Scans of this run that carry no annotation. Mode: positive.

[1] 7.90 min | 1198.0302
#ProductMz	Int.
1198.0255	36
629.5104	100
617.5145	15
616.5635	2
603.5395	4
603.4930	9
602.5573	2
602.5353	2
601.5389	2
591.4947	18

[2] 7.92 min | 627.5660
#ProductMz	Int.
625.5491	3
610.5306	3
609.5942	4
592.5283	18
550.4906	100
549.4841	5
522.4623	12
410.3390	4
382.3037	29
381.3044	25
356.2869	81
355.2830	60
354.2723	66
353.2685	51
340.2922	3
339.2902	16
328.2579	21
327.2556	20

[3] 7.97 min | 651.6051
#ProductMz	Int.
634.5482	24
633.6065	8
616.5399	100
615.5303	2
378.3081	3
377.3063	2
366.3085	4
365.3059	3
352.2934	14
351.2900	13
340.2947	23
339.2910	22
328.2955	4
327.2902	4
326.2772	5
325.2729	4
314.2789	3
313.2719	3

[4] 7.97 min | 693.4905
#ProductMz	Int.
691.3301	4
675.6385	7
633.4796	100
578.5246	22
576.5762	3
377.2355	15
321.2106	70
295.1917	18
59.0627	5

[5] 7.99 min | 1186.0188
#ProductMz	Int.
1186.0295	39
894.7022	2
617.5101	100
616.5775	3
602.5602	3
591.4957	33
566.5475	6
282.2766	3

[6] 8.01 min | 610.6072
#ProductMz	Int.
603.5364	2
593.5056	9
592.5924	2
592.5294	2
577.5197	7
575.5032	100
341.3061	9
339.2897	52
337.2734	8
313.2760	18
311.2941	2
311.2581	35
285.2451	2
270.2441	4
237.2223	3
95.0855	2

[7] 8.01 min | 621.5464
#ProductMz	Int.
621.5529	60
603.5842	100
602.5900	3
585.5825	16
573.5808	4
529.5023	2
339.2909	68
265.2573	6
264.2694	2
255.2519	4
254.2490	6
237.2412	23
236.2380	32
225.2410	2
224.2377	4

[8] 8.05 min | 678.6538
#ProductMz	Int.
678.6459	100
661.5701	34
661.5295	12
661.4651	5
660.6510	6
660.6231	4
643.5557	30
601.5212	18
381.2987	22
379.2874	27
378.3088	11
377.3118	5
353.2682	10
341.2962	10
340.2914	13
339.2875	10
304.2690	4
59.0624	12

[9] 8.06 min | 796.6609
#ProductMz	Int.
796.6511	100
794.0605	1
778.6606	1
655.5770	13
641.5973	2
634.6214	1
616.6039	1
613.5178	1
500.3035	1
435.3431	1
434.3441	1
363.2810	1
362.2816	1
361.2677	1
339.2898	1
184.0728	11

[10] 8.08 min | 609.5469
#ProductMz	Int.
609.5546	53
591.5871	49
591.5380	100
573.5756	6
339.3206	3
339.2905	36
327.2903	50
310.3074	2
299.2632	3
286.2729	2
279.2859	8
278.2860	11
268.2579	3
265.2631	3

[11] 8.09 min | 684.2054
#ProductMz	Int.
684.2056	100
682.0256	1
666.6380	1
489.0576	1
445.1238	1
429.0900	26
400.9893	2
355.0721	10
341.0193	17
324.9913	1
295.1070	1
281.0521	3
266.9969	2
221.0853	5
207.0341	2
147.0646	1
73.0507	1

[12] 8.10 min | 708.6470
#ProductMz	Int.
708.6496	100
691.4938	3
690.5244	2
673.5461	3
663.4917	2
663.4653	8
648.5050	6
648.4733	5
607.3944	10
602.6026	3
551.3257	5
495.2654	2
439.2038	2
339.2900	2
322.2207	3
184.0694	2
88.1125	56
88.0772	7

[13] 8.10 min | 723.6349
#ProductMz	Int.
706.4930	7
664.4542	4
663.4560	100
608.5720	2
607.4223	4
607.3892	18
604.5355	3
551.3262	18
495.2852	4
495.2559	6
439.1985	3
423.3515	3
102.0909	2

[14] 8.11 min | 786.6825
#ProductMz	Int.
786.6895	20
645.6006	4
624.6296	73
606.6151	56
184.0732	100

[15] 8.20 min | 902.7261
#ProductMz	Int.
902.7195	45
844.6776	100
815.6980	4
761.6436	3
603.5317	36
184.0729	8

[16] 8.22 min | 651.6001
#ProductMz	Int.
634.5501	43
633.6338	5
616.5372	93
364.2929	9
363.2856	8
350.2792	18
349.2781	15
342.3082	100
341.3064	91
328.2931	37
327.2910	38
290.2563	6
289.2523	7
276.2418	13
275.2388	18
271.2440	5
258.2323	7
257.2274	8

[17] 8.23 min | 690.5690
#ProductMz	Int.
673.5704	88
655.5619	100
575.4990	4
419.3520	21
393.3361	5
391.3221	35
389.2873	6
367.3079	5
365.3044	12
343.3112	14
342.3081	21
341.3021	19
340.2939	11
339.2884	48
337.2771	5
317.2811	8
311.2596	17
149.0219	5

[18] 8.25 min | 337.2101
#ProductMz	Int.
337.2147	56
279.0915	6
254.1519	4
254.1407	6
254.1103	3
254.0642	4
236.1405	4
212.1048	4
95.0901	2
84.0842	5
79.0618	2
59.0628	100

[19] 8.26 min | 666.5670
#ProductMz	Int.
649.5696	24
648.6279	13
631.5582	100
630.5533	5
395.3167	8
393.3294	5
392.3242	6
381.2993	7
367.2899	13
366.3083	6
365.3011	6
342.3082	6
341.2993	10
340.2933	11
339.2885	6
315.2803	4
314.2773	8
313.2729	6

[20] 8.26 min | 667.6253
#ProductMz	Int.
650.5705	28
649.6325	27
632.5617	100
631.5573	6
590.5261	9
576.5084	7
396.3201	9
395.3175	7
393.3293	5
382.3058	9
381.2999	8
368.2892	15
367.2876	13
366.3075	6
342.3058	8
341.3000	10
340.2942	8
314.2784	7

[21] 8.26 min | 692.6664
#ProductMz	Int.
692.6602	100
675.5844	12
674.6313	1
657.5715	15
616.6005	3
577.5207	6
421.3526	1
414.2684	3
413.2691	2
393.3300	3
392.3215	3
391.3187	2
341.2961	3
340.2919	5
339.2903	4
318.2869	1
312.2628	2
59.0635	8

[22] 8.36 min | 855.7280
#ProductMz	Int.
837.7136	4
796.5933	4
714.6477	100
713.6417	6
672.6051	2
184.0732	38

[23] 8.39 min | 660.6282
#ProductMz	Int.
660.6239	50
642.6180	100
624.6069	13
612.6104	2
294.2790	4
278.2835	2
276.2690	22
264.2675	3
262.2527	7

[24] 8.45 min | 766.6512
#ProductMz	Int.
766.6492	100
749.6027	7
731.5969	4
713.6235	1
706.5527	3
649.6355	2
625.5180	35
603.5410	1
577.5191	18
493.3898	25
467.3712	29
465.3468	2
445.3583	2
443.3527	3
339.2888	4
313.2717	2
119.0278	3
118.1240	2

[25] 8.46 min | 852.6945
#ProductMz	Int.
711.6271	100
425.3988	13

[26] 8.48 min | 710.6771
#ProductMz	Int.
692.5429	16
675.6185	5
675.5753	12
633.6272	6
623.6172	19
622.6365	8
622.6083	12
605.6104	43
604.5971	42
587.6015	9
411.3198	11
383.3010	7
264.2613	5
236.2404	7
89.1175	13
88.1136	100
88.0784	6
59.0619	7

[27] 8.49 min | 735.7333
#ProductMz	Int.
735.7346	100
733.3859	1
702.4972	1
700.6042	2
648.6350	9
630.6136	25
612.6095	1
604.6059	1
600.5971	1
264.2679	4
185.0777	1
184.0732	5
88.1134	27

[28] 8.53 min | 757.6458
#ProductMz	Int.
740.6454	25
740.5926	33
672.5521	30
656.6255	22
616.5424	23
524.4711	54
523.4698	26
503.1083	89
496.4442	77
495.4351	25
429.0885	65
415.0374	33
355.0691	39
341.0163	51
281.0527	100
221.0831	25
184.0728	24
59.0635	28

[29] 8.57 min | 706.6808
#ProductMz	Int.
689.5734	25
671.5839	9
630.6163	7
629.5496	51
601.5208	48
573.4921	3
435.3475	10
409.3324	50
407.3169	72
381.3012	100
379.2903	3
339.2898	2
291.2670	6
273.2553	3
265.2533	5
184.0750	2
59.0634	17

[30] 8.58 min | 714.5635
#ProductMz	Int.
714.5618	100
697.5859	1
697.5536	1
696.6115	1
575.5494	1
575.5037	20
573.4833	1
458.3711	1
443.3171	19
441.2987	3
417.3074	6
415.2849	15
389.2715	1
369.3521	1
339.2826	1
313.2697	1
237.2160	1
179.0669	1

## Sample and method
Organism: Homo sapiens
Sample: strain: HuH-7_Lok; material: HuH-7_Lok liver cell line cells; medium: delipidated serum DMEM; genotype: non-targeting shRNA control; treatment: BSA-oleate; dose: 200 µM oleate for 24 h
Dataset: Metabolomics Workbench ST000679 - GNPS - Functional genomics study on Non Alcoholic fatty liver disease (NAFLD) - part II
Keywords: Metabolomics Workbench, ST000679, MS analysis
